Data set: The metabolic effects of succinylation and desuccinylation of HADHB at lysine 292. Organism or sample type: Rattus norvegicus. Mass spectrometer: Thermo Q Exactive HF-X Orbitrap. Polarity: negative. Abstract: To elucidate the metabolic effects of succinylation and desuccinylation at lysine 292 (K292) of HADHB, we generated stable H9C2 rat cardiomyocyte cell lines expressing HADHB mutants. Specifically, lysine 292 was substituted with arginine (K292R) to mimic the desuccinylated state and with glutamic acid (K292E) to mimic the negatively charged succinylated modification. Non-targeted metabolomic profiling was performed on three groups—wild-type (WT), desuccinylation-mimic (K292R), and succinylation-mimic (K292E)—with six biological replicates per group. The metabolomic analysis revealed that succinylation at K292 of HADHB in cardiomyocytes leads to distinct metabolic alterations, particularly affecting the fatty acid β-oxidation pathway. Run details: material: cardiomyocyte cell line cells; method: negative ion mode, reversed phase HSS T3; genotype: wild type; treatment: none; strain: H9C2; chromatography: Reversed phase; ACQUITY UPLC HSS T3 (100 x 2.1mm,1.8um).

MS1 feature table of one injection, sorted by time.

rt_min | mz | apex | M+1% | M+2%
5.61 | 288.225 | 8.1e5 | - | -
5.61 | 266.139 | 7.5e5 | - | -
5.61 | 205.086 | 6.2e5 | - | -
5.61 | 344.978 | 4.7e5 | - | -
5.62 | 197.060 | 1.4e6 | - | -
5.62 | 209.107 | 1.4e6 | - | -
5.62 | 305.082 | 1.2e6 | - | -
5.62 | 842.580 | 7.5e5 | - | -
5.62 | 293.140 | 5.1e5 | - | -
5.63 | 237.113 | 6.2e6 | 12 | -
5.63 | 124.039 | 7.7e5 | - | -
5.63 | 358.206 | 7.4e5 | - | -
5.63 | 520.216 | 4.7e5 | - | -
5.65 | 287.222 | 4.4e6 | - | -
5.65 | 235.133 | 1.8e6 | - | -
5.65 | 236.970 | 1.8e6 | - | -
5.65 | 231.102 | 1.4e6 | - | -
5.65 | 297.242 | 8.6e5 | - | -
5.65 | 253.087 | 7.9e5 | - | -
5.65 | 273.152 | 6.8e5 | - | -
5.65 | 544.265 | 6.6e5 | - | -
5.65 | 231.160 | 5.2e5 | - | -
5.65 | 297.132 | 5.1e5 | - | -
5.65 | 282.251 | 5.0e5 | - | -
5.65 | 327.181 | 4.5e5 | - | -
5.66 | 237.148 | 4.6e6 | 17 | -
5.66 | 373.044 | 3.1e6 | 38 | -
5.66 | 279.124 | 2.5e6 | - | -
5.66 | 125.096 | 1.9e6 | - | -
5.66 | 221.118 | 1.5e6 | - | -
5.66 | 236.140 | 1.0e6 | - | -
5.66 | 427.029 | 9.4e5 | - | -
5.66 | 196.894 | 7.9e5 | - | -
5.66 | 299.186 | 6.6e5 | - | -
5.66 | 235.097 | 5.6e5 | - | -
5.66 | 485.681 | 5.3e5 | - | -
5.66 | 429.029 | 4.8e5 | - | -
5.66 | 275.221 | 4.6e5 | - | -
5.67 | 314.161 | 3.5e6 | 12 | -
5.67 | 207.102 | 2.3e6 | - | -
5.67 | 251.113 | 1.6e6 | - | -
5.67 | 191.071 | 1.4e6 | - | -
5.67 | 471.259 | 9.9e5 | - | -
5.67 | 570.285 | 6.6e5 | - | -
5.67 | 738.536 | 6.3e5 | - | -
5.67 | 375.021 | 5.6e5 | - | -
5.67 | 148.043 | 5.4e5 | - | -
5.68 | 501.280 | 8.6e5 | - | -
5.68 | 144.991 | 5.8e5 | - | -
5.68 | 330.133 | 4.6e5 | - | -
5.68 | 510.291 | 4.5e5 | - | -
5.70 | 185.118 | 6.4e6 | - | -
5.70 | 187.133 | 6.1e6 | - | -
5.70 | 217.123 | 4.5e6 | 16 | -
5.70 | 185.154 | 3.1e6 | - | -
5.70 | 167.106 | 8.7e5 | - | -
5.71 | 498.289 | 4.7e6 | 29 | -
5.71 | 232.134 | 3.3e6 | - | -
5.71 | 326.109 | 8.7e5 | - | -
5.71 | 348.275 | 7.5e5 | - | -
5.72 | 211.035 | 6.1e6 | - | -
5.72 | 224.028 | 5.9e6 | - | -
5.72 | 225.024 | 3.5e6 | - | -
5.72 | 401.302 | 3.0e6 | 26 | -
5.72 | 311.185 | 2.1e6 | - | -
5.72 | 283.155 | 1.1e6 | - | -
5.72 | 378.052 | 8.7e5 | - | -
5.72 | 739.539 | 7.2e5 | - | -
5.72 | 445.185 | 7.0e5 | - | -
5.72 | 112.998 | 6.9e5 | - | -
5.72 | 219.104 | 5.5e5 | - | -
5.72 | 234.158 | 4.7e5 | - | -
5.72 | 117.932 | 4.7e5 | - | -
5.73 | 309.133 | 6.5e6 | 20 | -
5.73 | 177.091 | 4.8e6 | 14 | -
5.73 | 87.044 | 3.2e6 | - | -
5.73 | 180.102 | 2.9e6 | - | -
5.73 | 161.060 | 1.1e6 | - | -
5.73 | 687.540 | 1.0e6 | - | -
5.73 | 146.036 | 9.1e5 | - | -
5.73 | 405.090 | 6.9e5 | - | -
5.73 | 759.562 | 6.7e5 | - | -
5.73 | 554.347 | 5.8e5 | - | -
5.73 | 473.281 | 5.0e5 | - | -
5.75 | 207.138 | 1.1e6 | - | -
5.75 | 285.170 | 1.1e6 | - | -
5.76 | 315.180 | 4.9e6 | 17 | -
5.76 | 818.585 | 3.3e6 | - | -
5.76 | 269.121 | 3.3e6 | - | -
5.76 | 153.091 | 3.1e6 | - | -
5.76 | 301.120 | 2.7e6 | 24 | -
5.76 | 259.137 | 2.6e6 | - | -
5.76 | 304.212 | 1.6e6 | - | -
5.76 | 262.157 | 7.4e5 | - | -
5.76 | 227.030 | 7.0e5 | - | -
5.76 | 280.168 | 6.8e5 | - | -
5.76 | 115.058 | 5.2e5 | - | -
5.77 | 286.201 | 1.3e6 | 23 | -
5.77 | 183.138 | 1.1e6 | - | -
5.77 | 846.613 | 1.0e6 | - | -
